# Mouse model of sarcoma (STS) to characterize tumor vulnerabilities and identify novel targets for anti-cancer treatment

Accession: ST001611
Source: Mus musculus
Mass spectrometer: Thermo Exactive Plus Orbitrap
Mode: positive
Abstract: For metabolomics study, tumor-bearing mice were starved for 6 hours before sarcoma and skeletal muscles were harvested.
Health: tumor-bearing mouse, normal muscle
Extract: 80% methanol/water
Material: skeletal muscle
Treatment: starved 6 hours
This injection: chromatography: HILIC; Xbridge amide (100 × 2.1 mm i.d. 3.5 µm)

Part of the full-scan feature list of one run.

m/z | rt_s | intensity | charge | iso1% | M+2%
140.011 | 457 | 2.4e5 | - | - | -
186.076 | 457 | 2.1e5 | - | - | -
188.128 | 457 | 2.1e5 | - | - | -
114.055 | 457 | 2.0e5 | - | - | -
130.098 | 457 | 1.8e5 | - | - | -
155.010 | 457 | 1.6e5 | - | - | -
100.988 | 457 | 1.5e5 | - | - | -
227.139 | 457 | 1.5e5 | - | - | -
87.016 | 457 | 1.5e5 | - | - | -
177.087 | 457 | 1.1e5 | - | - | -
236.017 | 457 | 8.7e4 | - | - | -
75.044 | 457 | 8.7e4 | - | - | -
116.995 | 457 | 8.0e4 | - | - | -
190.048 | 457 | 7.1e4 | - | - | -
175.108 | 457 | 7.0e4 | - | - | -
310.176 | 457 | 6.5e4 | - | - | -
227.103 | 457 | 6.4e4 | - | - | -
127.123 | 457 | 6.3e4 | - | - | -
157.061 | 457 | 5.5e4 | - | - | -
349.117 | 457 | 5.4e4 | - | - | -
210.968 | 457 | 5.4e4 | - | - | -
96.044 | 457 | 5.0e4 | - | - | -
184.074 | 457 | 4.6e4 | - | - | -
266.089 | 457 | 4.2e4 | - | - | -
163.042 | 457 | 3.6e4 | - | - | -
98.032 | 457 | 3.3e4 | - | - | -
83.060 | 457 | 2.5e4 | - | - | -
172.119 | 458 | 4.2e5 | - | - | -
655.155 | 458 | 4.1e5 | - | - | -
290.088 | 458 | 3.7e5 | - | - | -
320.074 | 458 | 2.5e5 | - | - | -
129.066 | 458 | 2.4e5 | - | - | -
290.135 | 458 | 2.1e5 | - | - | -
131.034 | 458 | 2.0e5 | - | - | -
207.098 | 458 | 1.6e5 | - | - | -
290.081 | 458 | 1.5e5 | - | - | -
267.134 | 458 | 1.5e5 | - | - | -
188.032 | 458 | 1.3e5 | - | - | -
192.987 | 458 | 8.7e4 | - | - | -
735.573 | 458 | 8.5e4 | - | - | -
189.087 | 458 | 6.5e4 | - | - | -
79.021 | 458 | 6.1e4 | - | - | -
154.044 | 458 | 5.6e4 | - | - | -
245.107 | 460 | 4.6e5 | - | - | -
233.059 | 460 | 4.2e5 | - | - | -
472.096 | 460 | 2.8e5 | - | - | -
92.016 | 460 | 2.8e5 | - | - | -
76.022 | 460 | 2.6e5 | - | - | -
100.076 | 460 | 1.8e5 | - | - | -
77.022 | 460 | 1.8e5 | - | - | -
156.990 | 460 | 1.7e5 | - | - | -
174.087 | 460 | 1.6e5 | - | - | -
111.030 | 460 | 7.2e4 | - | - | -
76.020 | 460 | 5.2e4 | - | - | -
160.097 | 461 | 5.0e5 | - | - | -
176.128 | 461 | 4.8e5 | - | - | -
119.035 | 461 | 3.2e5 | - | - | -
110.035 | 461 | 2.7e5 | - | - | -
236.149 | 461 | 2.4e5 | - | - | -
87.262 | 461 | 2.3e5 | - | - | -
144.102 | 461 | 1.4e5 | - | - | -
607.068 | 461 | 1.3e5 | - | - | -
568.138 | 461 | 1.0e5 | - | - | -
112.051 | 461 | 8.8e4 | - | - | -
230.114 | 461 | 3.1e4 | - | - | -
116.035 | 462 | 2.8e5 | - | - | -
86.060 | 462 | 2.0e5 | - | - | -
405.010 | 462 | 2.0e5 | - | - | -
72.054 | 462 | 9.2e4 | - | - | -
88.039 | 463 | 3.4e5 | - | - | -
162.076 | 463 | 3.1e5 | - | - | -
690.175 | 465 | 4.9e5 | - | - | -
285.129 | 465 | 4.8e5 | - | - | -
306.076 | 465 | 3.2e5 | - | - | -
721.239 | 465 | 1.4e5 | - | - | -
230.045 | 465 | 1.4e5 | - | - | -
91.052 | 465 | 1.0e5 | - | - | -
71.066 | 465 | 8.2e4 | - | - | -
87.055 | 466 | 4.5e5 | - | - | -
212.034 | 466 | 1.3e5 | - | - | -
821.244 | 466 | 1.2e5 | - | - | -
180.087 | 468 | 2.0e5 | - | - | -
495.136 | 468 | 1.0e5 | - | - | -
118.061 | 469 | 4.4e5 | - | - | -
364.065 | 469 | 2.7e5 | - | - | -
116.011 | 469 | 2.5e5 | - | - | -
214.067 | 469 | 2.4e5 | - | - | -
103.039 | 469 | 2.2e5 | - | - | -
542.070 | 469 | 1.7e5 | - | - | -
414.088 | 470 | 3.3e5 | - | - | -
688.066 | 470 | 2.6e5 | - | - | -
233.132 | 470 | 1.7e5 | - | - | -
276.119 | 470 | 1.1e5 | - | - | -
97.028 | 471 | 5.0e5 | - | - | -
485.046 | 471 | 4.4e5 | - | - | -
144.102 | 471 | 3.4e5 | - | - | -
179.010 | 471 | 2.8e5 | - | - | -
100.989 | 471 | 2.2e5 | - | - | -
335.074 | 471 | 1.9e5 | - | - | -
112.051 | 471 | 1.7e5 | - | - | -
394.075 | 471 | 1.7e5 | - | - | -
300.192 | 471 | 1.1e5 | - | - | -
171.005 | 472 | 4.4e5 | - | - | -
105.104 | 472 | 4.3e5 | - | - | -
129.066 | 472 | 4.3e5 | - | - | -
596.100 | 472 | 2.9e5 | - | - | -
324.059 | 472 | 2.8e5 | - | - | -
205.082 | 472 | 1.7e5 | - | - | -
640.126 | 472 | 1.7e5 | - | - | -
80.974 | 472 | 1.4e5 | - | - | -
386.052 | 472 | 1.1e5 | - | - | -
195.121 | 472 | 8.1e4 | - | - | -
408.090 | 472 | 7.7e4 | - | - | -
601.034 | 472 | 7.6e4 | - | - | -
83.060 | 472 | 7.2e4 | - | - | -
118.068 | 472 | 6.7e4 | - | - | -
307.084 | 473 | 4.5e5 | 2 | 24 | -
447.068 | 473 | 3.6e5 | - | - | -
191.066 | 473 | 2.9e5 | - | - | -
140.011 | 473 | 2.7e5 | - | - | -
444.032 | 473 | 2.3e5 | - | - | -
298.993 | 473 | 2.2e5 | - | - | -
193.155 | 473 | 1.8e5 | - | - | -
217.130 | 473 | 1.6e5 | - | - | -
158.030 | 473 | 1.3e5 | - | - | -
559.013 | 473 | 1.2e5 | - | - | -
298.984 | 473 | 1.2e5 | - | - | -
160.097 | 473 | 1.2e5 | - | - | -
340.011 | 473 | 1.2e5 | - | - | -
324.033 | 473 | 7.6e4 | - | - | -
396.961 | 473 | 7.5e4 | - | - | -
425.037 | 473 | 5.8e4 | - | - | -
404.025 | 473 | 4.5e4 | - | - | -
208.133 | 473 | 3.3e4 | - | - | -
234.087 | 474 | 3.8e5 | - | - | -
322.993 | 474 | 2.6e5 | - | - | -
173.092 | 474 | 1.7e5 | - | - | -
273.157 | 474 | 1.5e5 | - | - | -
190.144 | 474 | 1.3e5 | - | - | -
86.096 | 474 | 1.2e5 | - | - | -
341.003 | 474 | 1.0e5 | - | - | -
144.138 | 474 | 9.7e4 | - | - | -
236.149 | 474 | 9.6e4 | - | - | -
570.999 | 474 | 8.9e4 | - | - | -
138.049 | 474 | 8.5e4 | - | - | -
177.958 | 474 | 8.3e4 | - | - | -
187.108 | 474 | 7.3e4 | - | - | -
348.134 | 476 | 3.1e5 | - | - | -
329.159 | 476 | 3.0e5 | 1 | 8 | -
760.585 | 476 | 1.5e5 | - | - | -
412.123 | 476 | 1.3e5 | - | - | -
231.170 | 476 | 1.2e5 | - | - | -
136.022 | 476 | 1.0e5 | - | - | -
384.150 | 476 | 6.6e4 | - | - | -
205.119 | 476 | 6.2e4 | - | - | -
285.119 | 476 | 6.0e4 | - | - | -
222.001 | 476 | 5.6e4 | - | - | -
229.067 | 477 | 2.9e5 | - | - | -
166.054 | 477 | 2.3e5 | - | - | -
429.088 | 477 | 1.8e5 | - | - | -
654.073 | 477 | 1.7e5 | - | - | -
191.103 | 477 | 1.7e5 | - | - | -
210.072 | 477 | 1.4e5 | - | - | -
676.040 | 477 | 1.2e5 | - | - | -
218.114 | 477 | 9.8e4 | - | - | -
283.000 | 477 | 8.6e4 | - | - | -
171.076 | 477 | 8.3e4 | - | - | -
500.140 | 477 | 7.7e4 | - | - | -
271.104 | 477 | 7.6e4 | - | - | -
70.065 | 477 | 7.3e4 | - | - | -
267.023 | 477 | 6.7e4 | - | - | -
429.073 | 477 | 4.4e4 | - | - | -
515.213 | 478 | 4.3e5 | 1 | 18 | -
131.047 | 478 | 4.0e5 | - | - | -
151.090 | 478 | 4.0e5 | - | - | -
259.108 | 478 | 3.4e5 | - | - | -
134.064 | 478 | 3.3e5 | - | - | -
151.048 | 478 | 3.2e5 | - | - | -
104.101 | 478 | 2.8e5 | - | - | -
184.073 | 478 | 2.7e5 | - | - | -
315.115 | 478 | 2.5e5 | - | - | -
185.024 | 478 | 2.3e5 | - | - | -
100.112 | 478 | 2.2e5 | - | - | -
105.084 | 478 | 2.1e5 | - | - | -
296.066 | 478 | 2.1e5 | - | - | -
174.075 | 478 | 1.9e5 | - | - | -
331.093 | 478 | 1.9e5 | - | - | -
104.096 | 478 | 1.8e5 | - | - | -
189.124 | 478 | 1.6e5 | - | - | -
574.106 | 478 | 1.4e5 | - | - | -
226.050 | 478 | 1.4e5 | - | - | -
112.039 | 478 | 1.3e5 | - | - | -
104.142 | 478 | 1.1e5 | - | - | -
185.032 | 478 | 9.1e4 | - | - | -
95.013 | 478 | 8.4e4 | - | - | -
100.076 | 478 | 7.5e4 | - | - | -
447.347 | 478 | 7.3e4 | - | - | -
540.122 | 478 | 7.2e4 | - | - | -
313.144 | 478 | 6.0e4 | - | - | -
593.416 | 478 | 3.6e4 | - | - | -
291.130 | 479 | 4.0e5 | - | - | -
190.119 | 479 | 2.7e5 | - | - | -
104.119 | 479 | 1.9e5 | - | - | -
293.146 | 479 | 1.4e5 | - | - | -
203.034 | 479 | 1.1e5 | - | - | -
104.097 | 479 | 9.4e4 | - | - | -
221.186 | 479 | 8.8e4 | - | - | -
104.116 | 479 | 8.1e4 | - | - | -
102.075 | 479 | 7.3e4 | - | - | -
227.139 | 479 | 7.0e4 | - | - | -
84.040 | 479 | 5.7e4 | - | - | -
132.138 | 480 | 4.3e5 | - | - | -
402.056 | 480 | 2.9e5 | - | - | -
252.144 | 480 | 2.6e5 | - | - | -
288.096 | 480 | 1.3e5 | - | - | -
362.133 | 480 | 1.1e5 | - | - | -
87.044 | 480 | 9.6e4 | - | - | -
490.073 | 480 | 7.8e4 | - | - | -
523.998 | 480 | 5.0e4 | - | - | -
569.055 | 480 | 2.4e4 | - | - | -
90.526 | 480 | 2.3e4 | - | - | -
142.035 | 481 | 4.7e5 | - | - | -
130.098 | 481 | 3.9e5 | - | - | -
116.034 | 481 | 2.7e5 | - | - | -
238.045 | 481 | 2.6e5 | - | - | -
369.213 | 481 | 1.6e5 | - | - | -
385.129 | 481 | 1.5e5 | - | - | -
393.091 | 481 | 1.5e5 | - | - | -
147.115 | 481 | 1.1e5 | - | - | -
283.046 | 481 | 1.1e5 | - | - | -
150.076 | 481 | 1.1e5 | - | - | -
332.147 | 481 | 7.7e4 | - | - | -
761.588 | 481 | 6.7e4 | - | - | -
74.024 | 481 | 5.3e4 | - | - | -
424.039 | 481 | 4.7e4 | - | - | -
87.055 | 483 | 4.8e5 | - | - | -
174.149 | 483 | 2.0e5 | - | - | -
155.043 | 483 | 1.9e5 | - | - | -
389.132 | 483 | 1.3e5 | - | - | -
86.060 | 483 | 1.2e5 | - | - | -
244.129 | 483 | 9.6e4 | - | - | -
79.021 | 483 | 7.2e4 | - | - | -
232.129 | 483 | 6.6e4 | - | - | -
204.098 | 483 | 6.3e4 | - | - | -
116.071 | 484 | 4.8e5 | - | - | -
115.087 | 484 | 4.5e5 | - | - | -
114.055 | 484 | 3.3e5 | - | - | -
70.065 | 484 | 2.8e5 | - | - | -
177.101 | 484 | 1.9e5 | - | - | -
164.008 | 484 | 1.9e5 | - | - | -
163.071 | 484 | 1.7e5 | - | - | -
351.199 | 484 | 1.3e5 | - | - | -
524.151 | 484 | 1.2e5 | - | - | -
141.066 | 484 | 1.1e5 | - | - | -
214.050 | 484 | 8.3e4 | - | - | -
158.093 | 484 | 6.9e4 | - | - | -
98.060 | 484 | 4.2e4 | - | - | -
232.061 | 484 | 2.8e4 | - | - | -
312.027 | 484 | 2.1e4 | - | - | -
101.060 | 485 | 5.0e5 | - | - | -
182.115 | 485 | 3.1e5 | - | - | -
319.259 | 485 | 1.2e5 | - | - | -
164.092 | 485 | 9.7e4 | - | - | -
239.099 | 485 | 8.2e4 | - | - | -
179.973 | 485 | 5.1e4 | - | - | -
214.059 | 485 | 4.9e4 | - | - | -
246.170 | 485 | 4.4e4 | - | - | -
83.049 | 485 | 4.3e4 | - | - | -
325.113 | 486 | 2.1e5 | - | - | -
149.024 | 486 | 1.6e5 | - | - | -
183.086 | 486 | 8.5e4 | - | - | -
128.046 | 486 | 7.4e4 | - | - | -
163.060 | 486 | 6.6e4 | - | - | -
307.173 | 486 | 6.6e4 | - | - | -
240.090 | 486 | 5.4e4 | - | - | -
172.153 | 486 | 4.8e4 | - | - | -
205.023 | 486 | 3.9e4 | - | - | -
142.050 | 486 | 3.6e4 | - | - | -
98.982 | 486 | 2.2e4 | - | - | -
401.214 | 487 | 1.2e5 | - | - | -
435.161 | 487 | 1.0e5 | - | - | -
386.240 | 487 | 1.0e5 | - | - | -
218.125 | 487 | 8.3e4 | - | - | -
179.991 | 487 | 6.7e4 | - | - | -
203.007 | 487 | 5.3e4 | - | - | -
335.064 | 487 | 4.2e4 | - | - | -
161.980 | 487 | 3.5e4 | - | - | -
124.059 | 487 | 3.3e4 | - | - | -
342.140 | 487 | 2.8e4 | - | - | -
132.083 | 489 | 1.6e5 | - | - | -
358.594 | 489 | 1.1e5 | - | - | -
323.145 | 489 | 9.3e4 | - | - | -
716.180 | 489 | 6.3e4 | - | - | -
365.105 | 489 | 5.8e4 | - | - | -
243.074 | 489 | 5.0e4 | - | - | -
120.966 | 489 | 4.3e4 | - | - | -
171.088 | 489 | 4.3e4 | - | - | -
450.019 | 489 | 4.0e4 | - | - | -
187.001 | 489 | 4.0e4 | - | - | -
298.993 | 489 | 2.2e4 | - | - | -
247.094 | 490 | 1.8e5 | - | - | -
329.158 | 490 | 8.5e4 | - | - | -
213.124 | 490 | 8.4e4 | - | - | -
249.156 | 490 | 7.8e4 | - | - | -
371.036 | 490 | 6.7e4 | - | - | -
228.232 | 490 | 6.1e4 | - | - | -
246.109 | 490 | 5.0e4 | - | - | -
329.005 | 490 | 4.7e4 | - | - | -
367.198 | 490 | 4.6e4 | - | - | -
156.070 | 490 | 4.4e4 | - | - | -
97.040 | 490 | 2.6e4 | - | - | -
758.569 | 490 | 2.6e4 | - | - | -
162.149 | 490 | 2.6e4 | - | - | -
370.118 | 490 | 2.4e4 | - | - | -
208.133 | 490 | 2.3e4 | - | - | -
195.003 | 490 | 2.2e4 | - | - | -
118.098 | 490 | 2.2e4 | - | - | -
132.082 | 491 | 2.5e5 | - | - | -
132.073 | 491 | 2.4e5 | - | - | -
190.119 | 491 | 2.1e5 | - | - | -
263.061 | 491 | 1.6e5 | - | - | -
198.097 | 491 | 1.6e5 | - | - | -
279.039 | 491 | 1.4e5 | - | - | -
163.116 | 491 | 1.1e5 | - | - | -
314.124 | 491 | 9.7e4 | - | - | -
244.067 | 491 | 8.7e4 | - | - | -
184.064 | 491 | 6.5e4 | - | - | -
160.097 | 491 | 6.0e4 | - | - | -
132.087 | 491 | 4.1e4 | - | - | -
174.058 | 491 | 3.7e4 | - | - | -
301.017 | 491 | 3.6e4 | - | - | -
192.160 | 491 | 3.4e4 | - | - | -
316.995 | 491 | 3.3e4 | - | - | -
240.096 | 491 | 3.2e4 | - | - | -
89.079 | 491 | 2.6e4 | - | - | -
105.110 | 492 | 4.8e5 | - | - | -
84.081 | 492 | 2.3e5 | 1 | 7 | -
343.162 | 492 | 1.3e5 | - | - | -
132.085 | 492 | 6.1e4 | - | - | -
125.000 | 492 | 5.7e4 | - | - | -
122.081 | 492 | 4.9e4 | - | - | -
260.044 | 492 | 3.9e4 | - | - | -
288.119 | 492 | 3.2e4 | - | - | -
279.160 | 492 | 3.2e4 | - | - | -
112.051 | 492 | 3.1e4 | - | - | -
134.117 | 492 | 2.9e4 | - | - | -
170.085 | 492 | 2.7e4 | - | - | -
172.072 | 492 | 2.7e4 | - | - | -
175.108 | 492 | 2.5e4 | - | - | -
115.050 | 492 | 2.1e4 | - | - | -
133.074 | 494 | 3.6e5 | 1 | 6 | -
213.098 | 494 | 1.8e5 | - | - | -
266.124 | 494 | 1.6e5 | - | - | -
178.059 | 494 | 1.6e5 | - | - | -
288.203 | 494 | 1.5e5 | 1 | 12 | -
310.177 | 494 | 1.3e5 | - | - | -
315.143 | 494 | 1.1e5 | - | - | -
157.074 | 494 | 1.1e5 | - | - | -
286.140 | 494 | 9.8e4 | - | - | -
83.060 | 494 | 9.7e4 | - | - | -
180.087 | 494 | 5.1e4 | - | - | -
157.098 | 494 | 4.6e4 | - | - | -
734.569 | 494 | 3.2e4 | - | - | -
221.020 | 494 | 3.1e4 | - | - | -
130.087 | 494 | 3.0e4 | - | - | -
371.316 | 494 | 2.9e4 | - | - | -
302.135 | 494 | 2.6e4 | - | - | -
239.149 | 494 | 2.1e4 | - | - | -
172.097 | 494 | 2.1e4 | - | - | -
299.172 | 495 | 4.4e5 | 1 | 13 | -
132.072 | 495 | 2.7e5 | - | - | -
74.097 | 495 | 2.0e5 | - | - | -
181.029 | 495 | 1.6e5 | - | - | -
152.048 | 495 | 1.3e5 | - | - | -
292.083 | 495 | 1.2e5 | - | - | -
263.147 | 495 | 1.1e5 | - | - | -
252.108 | 495 | 7.5e4 | - | - | -
97.991 | 495 | 6.3e4 | - | - | -
141.084 | 495 | 6.3e4 | - | - | -
90.091 | 495 | 6.2e4 | - | - | -
195.121 | 495 | 6.0e4 | - | - | -
117.102 | 495 | 5.8e4 | - | - | -
185.071 | 495 | 5.8e4 | - | - | -
88.022 | 495 | 4.6e4 | - | - | -
132.062 | 495 | 3.9e4 | - | - | -
222.029 | 495 | 3.5e4 | - | - | -
165.114 | 495 | 3.5e4 | - | - | -
96.044 | 495 | 3.1e4 | - | - | -
154.942 | 495 | 3.1e4 | - | - | -
238.093 | 495 | 2.8e4 | - | - | -
120.091 | 495 | 2.8e4 | - | - | -
249.064 | 495 | 2.7e4 | - | - | -
128.101 | 495 | 2.6e4 | - | - | -
346.198 | 495 | 2.4e4 | - | - | -
155.082 | 495 | 2.4e4 | - | - | -
128.018 | 495 | 2.3e4 | - | - | -
208.170 | 495 | 2.3e4 | - | - | -
127.026 | 495 | 2.2e4 | - | - | -
309.130 | 496 | 2.0e5 | 1 | 14 | -
259.104 | 496 | 5.2e4 | - | - | -
